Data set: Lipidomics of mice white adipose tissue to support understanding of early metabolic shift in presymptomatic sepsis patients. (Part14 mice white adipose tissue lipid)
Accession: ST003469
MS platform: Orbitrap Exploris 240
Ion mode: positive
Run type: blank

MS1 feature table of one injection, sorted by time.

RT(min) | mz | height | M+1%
15.12 | 992.739 | 9.5e4 | -
15.12 | 837.291 | 7.9e4 | -
15.12 | 636.980 | 6.6e4 | -
15.12 | 834.614 | 6.5e4 | -
15.12 | 775.564 | 6.3e4 | -
15.12 | 699.675 | 6.1e4 | -
15.12 | 799.252 | 5.1e4 | -
15.13 | 748.544 | 1.3e5 | -
15.13 | 652.412 | 6.2e4 | -
15.13 | 280.890 | 5.6e4 | -
15.14 | 551.345 | 7.1e4 | -
15.14 | 300.202 | 5.7e4 | -
15.14 | 603.452 | 5.2e4 | -
15.15 | 743.545 | 8.9e4 | -
15.15 | 824.602 | 8.4e4 | -
15.15 | 817.943 | 7.8e4 | -
15.15 | 797.928 | 6.9e4 | -
15.15 | 869.649 | 6.5e4 | -
15.15 | 703.507 | 6.2e4 | -
15.15 | 529.331 | 6.1e4 | -
15.16 | 1095.324 | 2.0e5 | -
15.16 | 298.083 | 7.3e4 | -
15.16 | 779.235 | 6.7e4 | -
15.16 | 1024.620 | 6.6e4 | -
15.16 | 519.139 | 5.9e4 | -
15.16 | 334.915 | 5.8e4 | -
15.16 | 236.168 | 5.6e4 | -
15.17 | 699.516 | 7.5e4 | 62
15.17 | 1101.315 | 5.9e4 | -
15.17 | 256.300 | 5.7e4 | -
15.17 | 329.005 | 5.5e4 | -
15.17 | 559.425 | 5.2e4 | -
15.17 | 1080.791 | 5.1e4 | -
15.19 | 778.915 | 1.4e5 | -
15.19 | 273.167 | 6.6e4 | -
15.19 | 933.693 | 6.0e4 | 98
15.19 | 761.675 | 5.5e4 | -
15.19 | 718.530 | 5.4e4 | -
15.19 | 228.232 | 4.9e4 | -
15.20 | 786.576 | 1.1e5 | -
15.20 | 746.561 | 8.0e4 | -
15.20 | 832.609 | 7.8e4 | -
15.20 | 830.609 | 7.6e4 | -
15.20 | 927.689 | 5.9e4 | -
15.20 | 294.939 | 5.3e4 | -
15.20 | 631.194 | 5.1e4 | -
15.20 | 673.414 | 5.1e4 | -
15.21 | 936.822 | 1.5e5 | 80
15.21 | 941.779 | 1.2e5 | 68
15.21 | 836.958 | 1.1e5 | -
15.21 | 992.884 | 7.8e4 | -
15.21 | 823.605 | 7.8e4 | -
15.21 | 242.926 | 6.0e4 | -
15.21 | 741.680 | 6.0e4 | -
15.21 | 985.729 | 5.6e4 | -
15.21 | 492.884 | 5.5e4 | -
15.22 | 827.605 | 9.7e4 | -
15.22 | 977.725 | 7.7e4 | -
15.22 | 832.240 | 7.0e4 | -
15.22 | 637.470 | 6.9e4 | -
15.22 | 798.926 | 6.2e4 | -
15.22 | 212.143 | 6.1e4 | -
15.22 | 614.409 | 5.8e4 | -
15.22 | 710.520 | 5.7e4 | -
15.23 | 801.587 | 8.4e4 | -
15.23 | 477.301 | 6.8e4 | -
15.23 | 855.972 | 6.1e4 | -
15.23 | 908.791 | 5.7e4 | 84
15.23 | 291.253 | 5.4e4 | -
15.23 | 1008.733 | 4.9e4 | -
15.24 | 578.437 | 7.6e4 | -
15.24 | 1043.273 | 6.4e4 | -
15.24 | 612.163 | 6.2e4 | -
15.24 | 746.260 | 6.1e4 | -
15.24 | 391.342 | 5.8e4 | -
15.25 | 557.348 | 9.1e4 | -
15.25 | 573.360 | 6.5e4 | -
15.25 | 687.508 | 5.7e4 | -
15.25 | 700.662 | 5.7e4 | -
15.25 | 703.508 | 5.6e4 | -
15.25 | 226.891 | 5.0e4 | -
15.26 | 906.849 | 2.3e5 | 71
15.26 | 837.291 | 4.9e4 | -
15.27 | 779.578 | 7.1e4 | -
15.27 | 369.428 | 5.8e4 | -
15.27 | 848.626 | 5.6e4 | -
15.28 | 830.420 | 1.5e5 | 40
15.28 | 1410.431 | 1.0e5 | 120
15.28 | 964.853 | 6.4e4 | 69
15.28 | 666.681 | 6.1e4 | -
15.28 | 894.661 | 5.5e4 | -
15.28 | 541.450 | 5.1e4 | -
15.28 | 226.180 | 4.8e4 | -
15.30 | 972.773 | 9.3e4 | 62
15.30 | 797.930 | 6.0e4 | -
15.31 | 733.576 | 8.5e4 | -
15.31 | 710.702 | 5.4e4 | -
15.31 | 920.557 | 5.1e4 | -
15.31 | 480.426 | 5.1e4 | -
15.32 | 717.600 | 1.6e5 | 49
